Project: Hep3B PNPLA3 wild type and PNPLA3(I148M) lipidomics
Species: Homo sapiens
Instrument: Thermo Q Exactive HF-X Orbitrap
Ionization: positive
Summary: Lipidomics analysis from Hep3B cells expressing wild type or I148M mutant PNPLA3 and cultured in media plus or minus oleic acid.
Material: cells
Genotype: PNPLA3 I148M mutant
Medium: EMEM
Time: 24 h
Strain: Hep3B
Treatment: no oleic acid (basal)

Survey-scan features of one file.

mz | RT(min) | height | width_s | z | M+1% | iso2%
250.1589 | 1.36 | 9.8e5 | 6 | 1 | 20 | -
306.2637 | 1.38 | 4.5e6 | 8 | 1 | 17 | 2
230.2478 | 1.38 | 1.1e6 | 7 | 1 | 16 | -
289.2372 | 1.38 | 5.2e5 | 8 | 1 | 17 | -
304.2997 | 1.39 | 6.8e6 | 12 | 1 | 22 | -
785.6511 | 1.39 | 1.1e6 | 5 | 1 | 47 | 15
257.0994 | 1.41 | 5.2e5 | 8 | 1 | 13 | -
388.2116 | 1.42 | 4.9e6 | 10 | 1 | 26 | -
381.1097 | 1.42 | 1.0e6 | 10 | 1 | 22 | -
387.1912 | 1.42 | 9.0e5 | 10 | 1 | 26 | -
254.2477 | 1.42 | 7.3e5 | 9 | - | - | -
343.1539 | 1.44 | 2.4e6 | 10 | 1 | 23 | -
360.1803 | 1.49 | 3.4e6 | 10 | 1 | 24 | -
288.2532 | 1.49 | 2.7e6 | 11 | 1 | 17 | -
430.3476 | 1.49 | 7.4e5 | 16 | 2 | 62 | -
264.1746 | 1.50 | 2.2e6 | 7 | 1 | 24 | -
542.3241 | 1.52 | 8.7e5 | 8 | 1 | 29 | 7
298.2740 | 1.54 | 1.6e6 | 10 | 1 | 19 | -
280.2634 | 1.54 | 1.6e6 | 10 | 1 | 22 | -
267.1719 | 1.55 | 1.8e6 | 11 | 1 | 15 | -
291.2317 | 1.55 | 8.1e5 | 11 | 1 | 21 | -
325.2202 | 1.58 | 5.1e5 | 10 | - | - | -
385.2735 | 1.60 | 8.9e5 | 7 | 1 | 30 | -
371.3266 | 1.62 | 7.3e5 | 9 | 1 | 24 | -
324.2168 | 1.65 | 2.5e6 | 12 | - | - | -
317.1148 | 1.65 | 1.1e6 | 10 | 1 | 19 | 8
316.3209 | 1.65 | 7.0e5 | 12 | 1 | 21 | -
378.3212 | 1.65 | 5.9e5 | 10 | 1 | 25 | -
279.1590 | 1.66 | 7.1e6 | 10 | 1 | 17 | 2
301.1409 | 1.66 | 4.6e6 | 10 | 1 | 18 | 2
342.1674 | 1.66 | 1.1e6 | 10 | 1 | 24 | -
579.2926 | 1.66 | 7.7e5 | 10 | 1 | 34 | -
286.2739 | 1.66 | 6.1e5 | 10 | 1 | 17 | -
268.2634 | 1.68 | 7.7e5 | 12 | 1 | 16 | -
323.1964 | 1.68 | 6.5e5 | 10 | - | - | -
393.3291 | 1.69 | 7.6e5 | 11 | 1 | 15 | -
468.3085 | 1.73 | 5.8e6 | 9 | 1 | 26 | 4
568.3398 | 1.77 | 7.5e5 | 13 | 1 | 39 | -
468.3894 | 1.79 | 1.1e6 | 29 | 1 | 27 | -
548.3461 | 1.79 | 5.5e5 | 6 | 1 | 26 | -
512.4157 | 1.80 | 1.4e6 | 44 | 1 | 33 | 7
526.2928 | 1.80 | 6.8e5 | 7 | 1 | 29 | -
544.3398 | 1.87 | 1.9e6 | 14 | 1 | 30 | 8
332.3310 | 1.88 | 1.8e6 | 12 | 1 | 25 | -
452.2771 | 1.88 | 8.0e5 | 7 | 1 | 23 | -
502.2928 | 1.90 | 1.8e6 | 7 | 1 | 27 | 5
520.3398 | 1.93 | 1.4e6 | 19 | 1 | 31 | 5
313.2736 | 2.07 | 5.7e5 | 8 | 1 | 17 | -
482.3242 | 2.09 | 2.9e6 | 9 | 1 | 26 | 5
316.2845 | 2.09 | 1.0e6 | 12 | 1 | 19 | -
790.5884 | 2.09 | 6.0e5 | 96 | - | - | -
570.3556 | 2.09 | 5.9e5 | 10 | 1 | 34 | -
326.3780 | 2.12 | 5.9e5 | 14 | 1 | 22 | -
330.3366 | 2.15 | 7.7e5 | 12 | 1 | 20 | -
746.5620 | 2.18 | 9.1e5 | 90 | - | - | -
339.2894 | 2.20 | 1.7e6 | 7 | 1 | 24 | -
511.3032 | 2.20 | 5.4e5 | 7 | 1 | 30 | -
702.5360 | 2.21 | 1.2e6 | 94 | - | - | -
302.3053 | 2.23 | 1.8e6 | 13 | 1 | 20 | -
508.3399 | 2.23 | 1.1e6 | 10 | 1 | 31 | 7
546.3553 | 2.31 | 7.2e5 | 17 | 1 | 32 | 8
483.4084 | 2.32 | 5.3e5 | 64 | 1 | 20 | -
485.2896 | 2.40 | 6.5e5 | 16 | 1 | 31 | -
502.3163 | 2.40 | 6.1e5 | 16 | 1 | 42 | -
482.4050 | 2.41 | 1.7e6 | 68 | - | - | -
530.3482 | 2.41 | 6.3e5 | 14 | 1 | 32 | -
529.3274 | 2.41 | 5.4e5 | 16 | 1 | 23 | -
688.5203 | 2.45 | 1.1e6 | 23 | 1 | 38 | 12
394.3525 | 2.45 | 5.9e5 | 34 | - | - | -
400.3418 | 2.48 | 7.1e6 | 8 | 1 | 24 | 4
644.4941 | 2.48 | 1.7e6 | 20 | 1 | 35 | -
600.4679 | 2.49 | 2.2e6 | 15 | 1 | 35 | 9
350.3263 | 2.49 | 8.2e5 | 21 | - | - | -
556.4416 | 2.52 | 3.0e6 | 11 | 1 | 30 | 7
438.3788 | 2.52 | 1.1e6 | 36 | 1 | 26 | -
493.1222 | 2.52 | 8.6e5 | 10 | - | - | -
311.2557 | 2.52 | 5.6e5 | 22 | - | - | -
429.2609 | 2.55 | 1.5e6 | 7 | 1 | 30 | -
478.3289 | 2.55 | 7.8e5 | 8 | 1 | 42 | -
502.3470 | 2.55 | 5.8e5 | 8 | - | - | -
541.4502 | 2.55 | 5.0e5 | 72 | - | - | -
512.4156 | 2.57 | 3.1e6 | 15 | 1 | 34 | 5
534.2950 | 2.57 | 1.2e6 | 8 | 1 | 26 | -
991.6721 | 2.57 | 6.8e5 | 7 | 1 | 68 | -
451.3160 | 2.57 | 5.1e5 | 8 | - | - | -
540.3771 | 2.57 | 5.0e5 | 6 | - | - | -
468.3894 | 2.60 | 3.0e6 | 14 | 1 | 25 | 5
476.2745 | 2.60 | 1.8e6 | 7 | 1 | 26 | -
313.2735 | 2.60 | 1.6e6 | 6 | 1 | 19 | -
499.5885 | 2.60 | 8.6e5 | 10 | - | - | -
352.2455 | 2.60 | 5.1e5 | 20 | - | - | -
436.2819 | 2.61 | 6.0e5 | 7 | - | - | -
760.5785 | 2.63 | 6.7e5 | 57 | - | - | -
496.4203 | 2.64 | 1.3e6 | 100 | 1 | 27 | -
424.3630 | 2.66 | 2.2e6 | 13 | 1 | 26 | 40
550.3743 | 2.66 | 5.6e5 | 10 | - | - | -
407.3360 | 2.66 | 5.5e5 | 13 | - | - | -
585.4764 | 2.66 | 5.4e5 | 68 | - | - | -
464.3580 | 2.67 | 6.8e6 | 14 | 1 | 28 | 4
469.3133 | 2.67 | 1.4e6 | 15 | 1 | 27 | -
529.3614 | 2.67 | 1.1e6 | 13 | - | - | -
529.3526 | 2.67 | 1.1e6 | 11 | 1 | 26 | -
545.3402 | 2.67 | 6.0e5 | 11 | - | - | -
380.3368 | 2.69 | 1.5e6 | 13 | 1 | 26 | -
363.3101 | 2.69 | 9.0e5 | 13 | 1 | 23 | -
567.3551 | 2.69 | 7.6e5 | 10 | 1 | 31 | -
525.8556 | 2.69 | 6.5e5 | 7 | - | - | -
532.9790 | 2.69 | 6.2e5 | 7 | - | - | -
628.4992 | 2.71 | 1.4e6 | 85 | - | - | -
544.3371 | 2.72 | 1.9e6 | 11 | - | - | -
672.5252 | 2.72 | 1.1e6 | 82 | 1 | 45 | -
716.5515 | 2.72 | 8.3e5 | 70 | - | - | -
509.3341 | 2.73 | 7.4e5 | 7 | 1 | 26 | -
540.4469 | 2.75 | 1.4e6 | 115 | - | - | -
486.3458 | 2.75 | 1.3e6 | 7 | - | - | -
360.3622 | 2.75 | 1.3e6 | 12 | 1 | 30 | -
594.3766 | 2.75 | 8.1e5 | 22 | 1 | 32 | -
681.3426 | 2.75 | 7.7e5 | 20 | 1 | 22 | -
336.3105 | 2.75 | 7.3e5 | 13 | 1 | 23 | -
346.3329 | 2.75 | 6.3e5 | 7 | 1 | 21 | -
584.4731 | 2.76 | 1.5e6 | 92 | - | - | -
330.3000 | 2.78 | 5.6e5 | 11 | 1 | 26 | -
654.3319 | 2.89 | 1.8e6 | 12 | 1 | 36 | 11
637.3052 | 2.89 | 1.5e6 | 18 | 1 | 37 | 9
376.2633 | 2.89 | 1.5e6 | 11 | 1 | 30 | -
650.4385 | 2.89 | 5.4e5 | 13 | 1 | 34 | -
603.4969 | 2.91 | 1.5e6 | 17 | 2 | 84 | -
402.6670 | 2.91 | 7.4e5 | 14 | 3 | 80 | -
480.3449 | 3.02 | 2.2e6 | 14 | 1 | 25 | -
470.2149 | 3.10 | 1.4e6 | 10 | 1 | 29 | 48
408.2931 | 3.12 | 3.5e6 | 10 | 1 | 27 | 4
482.3609 | 3.15 | 2.0e6 | 12 | 1 | 30 | 5
622.4079 | 3.15 | 6.2e5 | 24 | - | - | -
344.3159 | 3.15 | 5.5e5 | 10 | 1 | 23 | -
468.3086 | 3.23 | 8.6e5 | 7 | 1 | 26 | -
358.3679 | 3.24 | 5.6e5 | 12 | 1 | 26 | -
536.3712 | 3.30 | 8.3e5 | 12 | 1 | 34 | 6
508.3765 | 3.32 | 6.9e5 | 13 | 1 | 30 | -
554.1762 | 3.42 | 1.0e6 | 8 | 1 | 50 | 32
371.1013 | 3.42 | 6.0e5 | 9 | 1 | 34 | 18
716.5516 | 3.66 | 9.1e5 | 58 | 1 | 51 | 12
672.5255 | 3.71 | 1.5e6 | 23 | 1 | 37 | 8
628.4994 | 3.75 | 2.0e6 | 21 | 1 | 39 | 8
428.3730 | 3.79 | 1.3e6 | 9 | 1 | 27 | -
650.4388 | 3.80 | 3.5e6 | 25 | 1 | 38 | -
584.4731 | 3.82 | 2.4e6 | 22 | 1 | 35 | 8
540.4468 | 3.88 | 3.3e6 | 17 | 1 | 32 | 8
246.2427 | 3.94 | 6.1e5 | 504 | - | - | -
496.4206 | 3.95 | 2.9e6 | 17 | 1 | 33 | 6
506.3595 | 3.95 | 5.2e5 | 9 | - | - | -
562.3264 | 3.97 | 8.4e5 | 9 | 1 | 36 | -
676.4545 | 3.97 | 7.1e5 | 24 | 1 | 57 | -
379.2815 | 4.00 | 1.6e6 | 6 | 1 | 24 | -
527.8981 | 4.00 | 5.7e5 | 11 | - | - | -
520.8786 | 4.00 | 5.6e5 | 11 | - | - | -
452.3942 | 4.01 | 1.8e6 | 16 | 1 | 26 | -
504.3059 | 4.01 | 1.7e6 | 7 | 1 | 32 | -
341.3048 | 4.01 | 1.4e6 | 7 | 1 | 19 | -
352.2455 | 4.03 | 7.2e5 | 14 | - | - | -
464.3140 | 4.03 | 6.1e5 | 7 | 1 | 35 | -
550.3865 | 4.06 | 4.2e6 | 13 | 1 | 31 | 6
391.3412 | 4.07 | 5.4e5 | 14 | 1 | 22 | -
408.3681 | 4.09 | 1.3e6 | 15 | 1 | 24 | -
508.3398 | 4.12 | 9.1e5 | 8 | 1 | 29 | -
364.3419 | 4.18 | 5.9e5 | 13 | 1 | 21 | -
430.3640 | 4.47 | 1.7e6 | 13 | 1 | 28 | 4
228.1959 | 4.47 | 9.3e5 | 14 | 1 | 14 | -
226.1802 | 4.47 | 8.1e5 | 13 | 1 | 12 | -
431.3845 | 4.47 | 7.1e5 | 13 | 1 | 26 | -
408.3084 | 4.47 | 6.6e5 | 13 | 1 | 22 | -
781.5836 | 4.63 | 5.8e5 | 12 | 2 | 88 | -
508.3764 | 4.71 | 8.8e5 | 21 | 1 | 34 | -
466.3293 | 4.76 | 7.6e5 | 8 | 1 | 28 | -
628.1949 | 4.85 | 1.2e6 | 7 | 1 | 63 | 44
538.3869 | 4.92 | 1.9e6 | 13 | 1 | 33 | -
510.3920 | 4.92 | 9.7e5 | 16 | 1 | 32 | -
430.3641 | 4.95 | 1.1e6 | 13 | 1 | 26 | -
228.1959 | 4.95 | 1.0e6 | 8 | 1 | 15 | -
244.1908 | 4.95 | 5.9e5 | 13 | 1 | 13 | -
810.6042 | 4.98 | 7.0e5 | 12 | 2 | 91 | -
746.6698 | 5.07 | 1.6e6 | 38 | - | - | -
284.2947 | 5.27 | 1.0e6 | 11 | 1 | 20 | -
839.6250 | 5.30 | 7.0e5 | 12 | 2 | 102 | -
424.2548 | 5.30 | 5.9e5 | 11 | 1 | 21 | -
429.2103 | 5.32 | 1.9e6 | 7 | 1 | 22 | 10
684.6118 | 5.41 | 8.0e5 | 32 | - | - | -
719.6490 | 5.41 | 6.3e5 | 44 | - | - | -
665.5977 | 5.42 | 1.8e6 | 29 | - | - | -
352.2456 | 5.44 | 5.3e5 | 24 | - | - | -
760.6947 | 5.45 | 5.4e5 | 31 | 1 | 59 | 13
723.6008 | 5.47 | 3.7e6 | 34 | - | - | -
747.6815 | 5.47 | 9.0e5 | 30 | 1 | 29 | -
745.6565 | 5.48 | 5.2e6 | 16 | 1 | 42 | -
725.6875 | 5.48 | 7.9e5 | 9 | 1 | 44 | -
435.3214 | 5.58 | 5.9e6 | 17 | - | - | -
450.3574 | 5.62 | 2.1e6 | 15 | - | - | -
436.3249 | 5.62 | 1.5e6 | 16 | 1 | 18 | -
868.6457 | 5.62 | 8.9e5 | 11 | 2 | 83 | -
451.3611 | 5.67 | 6.3e5 | 15 | - | - | -
520.4358 | 5.69 | 1.0e6 | 15 | 1 | 44 | -
